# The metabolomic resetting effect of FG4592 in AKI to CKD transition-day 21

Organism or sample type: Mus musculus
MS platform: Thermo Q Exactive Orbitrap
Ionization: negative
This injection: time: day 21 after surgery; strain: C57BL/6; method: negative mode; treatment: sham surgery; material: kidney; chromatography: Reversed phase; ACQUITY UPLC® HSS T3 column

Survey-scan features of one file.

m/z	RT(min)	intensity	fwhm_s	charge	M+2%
388.909	1.07	3.1e4	10	-	-
137.023	1.07	3.1e5	6	-	-
788.646	1.07	9.0e4	4	2	-
145.097	1.07	8.9e4	42	-	-
87.007	1.08	4.1e5	5	-	-
869.673	1.08	8.1e4	4	2	-
134.895	1.08	5.4e4	6	-	-
218.852	1.08	3.3e4	10	-	-
343.995	1.08	3.0e4	14	-	-
124.039	1.08	3.1e5	4	-	-
320.063	1.08	7.1e4	4	-	-
194.897	1.09	6.4e4	5	-	-
304.068	1.09	3.5e4	4	-	-
312.096	1.10	8.8e4	44	-	-
227.067	1.10	3.1e4	40	-	-
180.899	1.10	4.6e4	13	-	-
131.070	1.11	5.0e4	39	-	-
175.024	1.11	8.5e5	2	1	-
276.073	1.11	4.3e5	5	1	-
157.013	1.11	2.0e5	2	-	-
375.998	1.11	1.8e5	3	1	-
283.025	1.11	6.9e4	3	-	-
282.030	1.11	5.6e4	3	-	-
388.994	1.11	5.5e4	3	-	-
246.062	1.11	5.2e4	5	-	-
390.116	1.11	5.2e4	3	-	-
404.132	1.11	4.7e4	4	-	-
233.030	1.11	4.7e4	3	-	-
422.088	1.11	3.9e4	3	-	-
266.034	1.11	3.5e4	2	-	-
314.997	1.11	3.3e4	3	-	-
362.085	1.11	3.2e4	3	-	-
117.018	1.13	4.8e5	4	-	-
196.975	1.13	2.6e5	4	-	-
238.892	1.13	2.5e5	5	-	-
246.008	1.13	1.9e5	4	-	-
497.067	1.13	1.6e5	4	1	-
338.997	1.13	1.6e5	3	-	-
289.998	1.13	1.6e5	4	-	-
272.935	1.13	1.4e5	4	-	-
289.068	1.13	1.4e5	5	1	-
274.951	1.13	1.3e5	4	-	-
241.002	1.13	8.9e4	4	-	-
226.002	1.13	8.1e4	3	-	-
376.100	1.13	7.1e4	5	-	-
235.046	1.13	5.3e4	3	-	-
187.024	1.13	5.0e4	4	-	-
514.019	1.13	4.8e4	5	-	-
338.988	1.13	3.9e4	3	-	-
468.634	1.13	3.5e4	4	-	-
440.044	1.13	3.5e4	5	-	-
433.122	1.13	3.1e4	3	-	-
166.974	1.15	3.9e5	5	-	-
173.008	1.15	3.8e5	6	1	-
273.002	1.15	3.1e5	4	-	-
238.987	1.15	2.4e5	6	-	-
358.055	1.15	2.0e5	4	-	-
111.007	1.15	1.9e5	5	-	-
579.028	1.15	1.6e5	5	-	-
184.954	1.15	1.4e5	5	-	-
388.066	1.15	8.1e4	7	-	-
260.041	1.15	7.2e4	4	-	-
139.039	1.15	6.3e4	4	-	-
189.040	1.15	5.6e4	4	-	-
196.885	1.18	8.2e5	6	-	-
184.985	1.18	5.1e5	6	-	-
272.001	1.18	1.0e5	9	-	-
275.089	1.20	8.0e5	7	-	-
345.964	1.20	2.9e5	7	-	-
282.954	1.20	2.7e5	6	-	-
112.936	1.23	8.5e5	6	-	-
216.909	1.23	6.9e5	6	-	-
244.997	1.23	5.2e5	6	-	-
168.980	1.23	4.6e5	7	-	-
420.046	1.23	3.5e5	6	-	-
246.955	1.23	2.7e5	7	-	-
399.046	1.23	2.6e5	6	-	-
152.985	1.23	2.1e5	7	-	-
198.918	1.23	1.9e5	6	-	-
198.927	1.23	1.6e5	6	-	-
311.002	1.23	1.2e5	6	-	-
336.017	1.23	1.2e5	4	-	-
91.002	1.23	1.2e5	40	-	-
116.982	1.23	8.9e4	6	-	-
363.038	1.23	8.3e4	6	-	-
138.969	1.23	5.1e4	6	-	-
154.965	1.23	3.8e4	9	-	-
145.013	1.25	7.2e5	6	-	-
402.996	1.25	1.9e5	6	-	-
178.050	1.25	1.2e5	7	-	-
165.018	1.25	9.4e4	47	-	-
207.014	1.25	5.3e4	9	-	-
554.124	1.28	4.3e5	4	-	-
188.056	1.28	4.0e5	11	-	-
274.094	1.28	1.2e5	7	-	-
88.039	1.30	3.0e5	4	-	-
261.073	1.30	3.0e5	12	-	-
404.051	1.30	1.2e5	6	-	-
565.048	1.32	6.7e5	6	-	-
333.060	1.32	6.6e5	7	-	-
205.035	1.32	3.2e5	7	-	-
114.018	1.32	2.7e5	6	-	-
395.064	1.32	2.6e5	5	-	-
303.084	1.32	2.2e5	4	-	-
190.017	1.34	8.5e5	5	-	-
273.039	1.34	6.5e5	4	-	-
203.067	1.34	6.5e5	7	-	-
243.018	1.34	6.0e5	5	-	-
173.056	1.34	5.3e5	7	-	-
305.069	1.34	5.0e5	4	-	-
293.029	1.34	4.8e5	5	-	-
162.040	1.34	4.3e5	5	-	-
103.002	1.34	3.4e5	7	-	-
98.023	1.34	1.4e5	12	-	-
174.040	1.34	1.2e5	8	-	-
172.061	1.37	7.9e5	6	-	-
176.056	1.37	7.4e5	7	-	-
200.056	1.37	7.2e5	7	-	-
231.009	1.37	7.2e5	4	-	-
163.024	1.37	6.8e5	6	-	-
283.107	1.37	5.9e5	8	-	-
260.089	1.37	5.1e5	5	-	-
223.045	1.37	4.3e5	8	-	-
267.072	1.39	7.8e5	4	-	-
99.007	1.39	6.1e5	6	-	-
260.125	1.39	5.9e5	4	-	-
116.034	1.39	4.8e5	25	-	-
282.066	1.39	4.7e5	4	-	-
141.018	1.39	4.7e5	4	-	-
85.028	1.39	3.8e5	7	-	-
258.062	1.39	3.4e5	6	-	-
187.097	1.39	3.2e5	9	-	-
202.071	1.39	3.1e5	4	-	-
218.103	1.39	3.1e5	6	-	-
145.049	1.39	2.6e5	11	-	-
153.018	1.39	2.2e5	10	-	-
138.018	1.39	1.5e5	15	-	-
102.018	1.41	2.0e5	11	-	-
192.066	1.41	1.3e5	20	-	-
158.081	1.44	4.8e5	40	-	-
243.062	1.44	2.5e5	16	-	-
112.998	1.44	1.7e5	9	-	-
120.926	1.44	1.3e5	10	-	-
257.077	1.46	5.3e5	9	-	-
349.061	1.46	4.6e5	7	-	-
542.830	1.46	4.5e5	8	-	-
112.979	1.46	4.3e5	5	-	-
137.023	1.46	3.4e5	52	-	-
338.867	1.46	3.3e5	7	-	-
356.099	1.46	2.8e5	4	-	-
127.050	1.46	2.8e5	7	-	-
92.673	1.46	2.5e5	13	-	-
112.978	1.46	2.2e5	5	-	-
186.917	1.46	1.6e5	11	-	-
772.796	1.48	9.3e5	5	-	-
281.037	1.48	6.8e5	4	-	-
474.843	1.48	5.7e5	5	-	-
118.929	1.48	4.4e5	8	-	-
538.884	1.48	4.2e5	5	-	-
406.855	1.48	4.0e5	7	-	-
304.927	1.48	3.5e5	12	-	-
656.886	1.48	3.5e5	5	-	-
574.862	1.48	3.4e5	5	-	-
658.824	1.48	3.4e5	5	-	-
288.953	1.48	3.3e5	10	-	-
440.902	1.48	3.1e5	5	-	-
372.915	1.48	2.8e5	7	-	-
408.852	1.48	2.5e5	5	-	-
642.850	1.48	2.3e5	5	-	-
169.011	1.48	2.1e5	4	-	-
365.035	1.48	1.9e5	7	-	-
270.880	1.48	1.9e5	8	-	-
438.887	1.48	1.8e5	10	-	-
490.817	1.48	1.7e5	7	-	-
652.795	1.50	8.2e5	6	-	-
584.807	1.50	7.1e5	6	-	-
171.026	1.50	6.3e5	10	-	-
720.783	1.50	5.7e5	4	-	-
570.831	1.50	5.2e5	6	-	-
502.844	1.50	4.9e5	6	-	-
282.907	1.50	4.6e5	7	-	-
516.819	1.50	4.5e5	6	-	-
622.846	1.50	4.2e5	7	-	-
638.819	1.50	3.9e5	6	-	-
590.836	1.50	3.9e5	6	-	-
199.069	1.50	3.6e5	13	-	-
220.965	1.50	3.5e5	10	-	-
154.995	1.50	3.4e5	7	-	-
434.855	1.50	2.8e5	6	-	-
433.022	1.50	2.7e5	7	-	-
293.050	1.50	2.2e5	10	-	-
229.059	1.50	2.0e5	9	-	-
388.889	1.50	1.7e5	7	-	-
454.861	1.50	1.2e5	7	-	-
152.977	1.50	1.2e5	9	-	-
448.997	1.50	8.4e4	6	-	-
128.070	1.52	5.9e5	4	-	-
143.034	1.52	5.5e5	8	-	-
212.920	1.52	5.3e5	7	-	-
296.883	1.52	3.6e5	7	-	-
